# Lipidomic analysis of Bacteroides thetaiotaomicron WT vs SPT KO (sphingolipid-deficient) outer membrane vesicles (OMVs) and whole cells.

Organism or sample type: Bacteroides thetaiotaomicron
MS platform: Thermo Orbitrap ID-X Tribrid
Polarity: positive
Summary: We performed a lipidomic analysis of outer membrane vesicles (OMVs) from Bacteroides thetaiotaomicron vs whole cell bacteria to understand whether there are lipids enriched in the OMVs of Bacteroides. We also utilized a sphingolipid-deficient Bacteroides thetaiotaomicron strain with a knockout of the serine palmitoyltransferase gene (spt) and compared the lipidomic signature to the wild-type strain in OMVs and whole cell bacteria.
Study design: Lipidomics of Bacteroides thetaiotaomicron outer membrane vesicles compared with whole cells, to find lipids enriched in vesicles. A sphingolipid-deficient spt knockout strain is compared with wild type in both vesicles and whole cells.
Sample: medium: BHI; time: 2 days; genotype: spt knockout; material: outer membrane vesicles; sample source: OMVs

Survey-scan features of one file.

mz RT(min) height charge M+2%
618.390 9.14 8.9e4 - -
471.842 9.14 7.7e4 - -
720.555 9.16 2.2e5 - -
442.868 9.16 1.5e5 - -
412.863 9.16 1.0e5 - -
504.838 9.16 1.7e5 - -
654.332 9.16 1.7e5 - -
496.839 9.16 1.4e5 - -
983.875 9.16 1.3e5 - -
310.305 9.16 1.1e5 - -
417.870 9.16 1.0e5 - -
262.923 9.16 9.8e4 - -
306.893 9.16 9.7e4 - -
478.839 9.16 9.0e4 - -
327.337 9.16 8.1e4 - -
649.519 9.17 2.9e5 - -
406.896 9.17 2.7e5 - -
360.865 9.17 2.3e5 - -
281.295 9.17 2.3e5 - -
610.624 9.17 2.1e5 - -
470.840 9.17 1.8e5 - -
309.327 9.17 1.7e5 - -
530.837 9.17 1.7e5 - -
596.609 9.17 1.7e5 - -
637.305 9.17 1.5e5 - -
516.821 9.17 1.5e5 - -
402.853 9.17 1.5e5 - -
640.812 9.17 1.4e5 - -
484.856 9.17 1.3e5 - -
717.507 9.17 1.3e5 - -
438.379 9.17 1.3e5 - -
598.824 9.17 1.2e5 - -
304.285 9.17 1.2e5 - -
663.535 9.17 1.2e5 - -
652.797 9.17 1.1e5 - -
312.910 9.17 1.1e5 - -
248.966 9.17 1.1e5 - -
546.826 9.17 1.1e5 - -
526.432 9.17 1.1e5 - -
561.405 9.17 9.2e4 - -
638.655 9.18 2.1e5 - -
551.503 9.18 1.4e5 - -
488.899 9.18 1.0e5 - -
456.883 9.18 8.3e4 - -
316.953 9.18 8.1e4 - -
468.390 9.18 8.6e4 - -
352.925 9.19 1.1e5 - -
1157.058 9.19 6.0e4 - -
795.654 9.20 1.0e5 - -
1121.966 9.21 1.5e5 1 -
562.520 9.21 1.2e5 - -
327.289 9.21 6.3e4 - -
721.558 9.21 5.3e4 - -
299.258 9.21 4.7e4 - -
966.812 9.21 8.4e4 1 -
1078.974 9.21 8.2e4 1 -
589.530 9.22 3.0e5 1 -
985.783 9.22 5.0e4 1 -
563.523 9.23 5.3e4 - -
1342.927 9.26 2.5e5 1 40
577.567 9.26 1.8e5 1 -
1210.950 9.26 1.6e5 1 36
1098.789 9.26 5.9e4 1 -
599.548 9.26 5.3e4 - -
607.391 9.26 5.0e4 - -
701.410 9.27 2.7e5 1 -
1103.744 9.27 1.5e5 1 40
1249.995 9.27 1.5e5 1 37
1347.882 9.27 1.2e5 1 54
747.406 9.27 5.2e4 - -
924.270 9.31 1.2e5 1 82
551.444 9.32 7.8e4 1 -
529.462 9.32 1.8e5 1 -
589.357 9.32 5.1e4 - -
613.564 9.34 2.0e5 1 -
686.593 9.34 9.4e4 1 -
619.386 9.34 1.1e5 - -
1035.697 9.34 4.9e4 1 -
788.617 9.36 6.2e4 1 -
612.433 9.36 1.6e5 1 15
609.422 9.36 6.5e4 1 -
577.396 9.38 5.7e4 - -
637.636 9.39 1.3e5 1 -
617.512 9.43 1.4e5 1 -
612.556 9.43 5.7e4 - -
659.288 9.44 5.3e4 - -
620.388 9.46 4.9e4 - -
600.556 9.46 7.8e4 - -
603.418 9.47 6.0e4 1 -
916.745 9.47 4.7e4 1 -
605.512 9.48 2.6e5 1 9
872.719 9.52 4.8e4 1 53
659.399 9.53 1.1e5 1 -
595.406 9.53 9.4e4 1 -
633.362 9.54 6.4e4 - -
774.253 9.54 9.7e4 1 36
654.443 9.54 7.5e4 1 -
643.527 9.56 6.9e4 1 -
864.267 9.56 6.1e4 1 67
214.918 9.59 3.0e5 - -
380.897 9.59 1.0e5 - -
640.813 9.59 8.5e4 - -
612.841 9.59 5.1e4 - -
338.909 9.60 3.2e5 - -
522.838 9.60 1.6e5 - -
309.327 9.60 1.5e5 - -
374.880 9.60 1.4e5 - -
298.894 9.60 1.3e5 - -
292.877 9.60 1.0e5 - -
487.830 9.60 9.7e4 - -
464.823 9.60 9.0e4 - -
436.851 9.60 8.8e4 - -
416.869 9.60 8.2e4 - -
1011.906 9.60 8.2e4 - -
446.911 9.60 6.5e4 - -
310.304 9.60 5.8e4 - -
414.321 9.60 5.7e4 - -
302.305 9.60 5.3e4 - -
666.687 9.60 1.1e5 - -
510.855 9.60 1.1e5 - -
512.415 9.60 7.7e4 - -
506.811 9.60 7.4e4 - -
614.814 9.60 6.6e4 - -
443.869 9.60 6.2e4 - -
403.854 9.60 6.1e4 - -
237.164 9.60 6.0e4 - -
372.884 9.60 6.0e4 - -
1146.050 9.61 1.6e5 1 -
677.550 9.61 1.3e5 - -
1256.044 9.61 1.1e5 1 -
538.828 9.61 8.7e4 - -
348.881 9.61 6.8e4 - -
341.883 9.61 6.2e4 - -
232.928 9.61 5.3e4 - -
553.843 9.61 4.8e4 - -
1119.722 9.66 6.5e4 1 -
717.387 9.67 1.8e5 1 -
623.368 9.67 5.3e4 - -
681.484 9.67 5.5e4 - -
619.527 9.68 2.7e5 1 9
579.535 9.68 8.3e4 1 -
614.572 9.72 5.4e4 - -
719.580 9.73 2.0e5 1 12
971.768 9.73 6.2e4 - -
998.289 9.78 1.3e5 1 72
624.236 9.80 6.8e4 1 34
629.596 9.81 2.3e5 1 -
732.648 9.81 7.1e4 1 -
570.437 9.82 5.3e4 - -
643.611 9.83 5.2e4 1 -
621.629 9.84 1.7e5 1 -
549.464 9.86 1.1e5 1 -
623.437 9.90 5.0e4 - -
487.449 9.92 5.2e4 - -
749.449 9.95 1.1e5 - -
750.451 9.98 6.4e4 1 -
609.422 9.98 6.5e4 - -
631.404 10.00 1.8e5 1 -
668.583 10.01 7.6e4 1 -
679.683 10.01 6.2e4 1 -
673.538 10.02 7.9e4 1 -
656.583 10.02 8.0e4 1 -
716.653 10.02 6.9e4 1 -
661.538 10.03 7.4e4 1 -
848.272 10.04 6.6e4 1 71
938.286 10.05 5.3e4 1 91
607.566 10.06 1.6e5 1 -
642.603 10.06 1.1e5 - -
647.381 10.13 6.7e4 1 -
760.679 10.13 4.8e4 1 -
682.598 10.14 5.1e4 - -
501.464 10.14 1.1e5 1 -
534.326 10.16 1.1e5 2 -
1067.645 10.16 7.2e4 1 38
552.843 10.16 5.5e4 - -
1072.308 10.20 1.4e5 1 66
589.517 10.20 6.4e4 - -
635.645 10.20 6.4e4 1 -
505.498 10.24 6.8e4 1 -
527.480 10.25 1.3e5 1 -
515.480 10.31 1.2e5 1 -
493.498 10.32 5.5e4 - -
553.495 10.35 6.0e4 1 -
718.669 10.35 5.8e4 - -
698.255 10.35 1.2e5 1 41
587.574 10.36 4.8e4 1 -
649.661 10.37 3.2e5 1 13
749.548 10.38 1.3e5 1 -
671.643 10.38 9.9e4 1 -
744.593 10.38 8.6e4 1 -
1067.644 10.41 4.7e4 1 -
541.496 10.43 9.6e4 1 -
1012.305 10.48 6.6e4 1 72
600.798 10.49 6.1e4 - -
922.291 10.49 7.9e4 1 66
792.498 10.54 1.2e5 - -
507.514 10.54 7.7e4 1 -
529.496 10.56 1.3e5 1 -
791.496 10.56 1.9e5 - -
1146.326 10.57 1.2e5 1 85
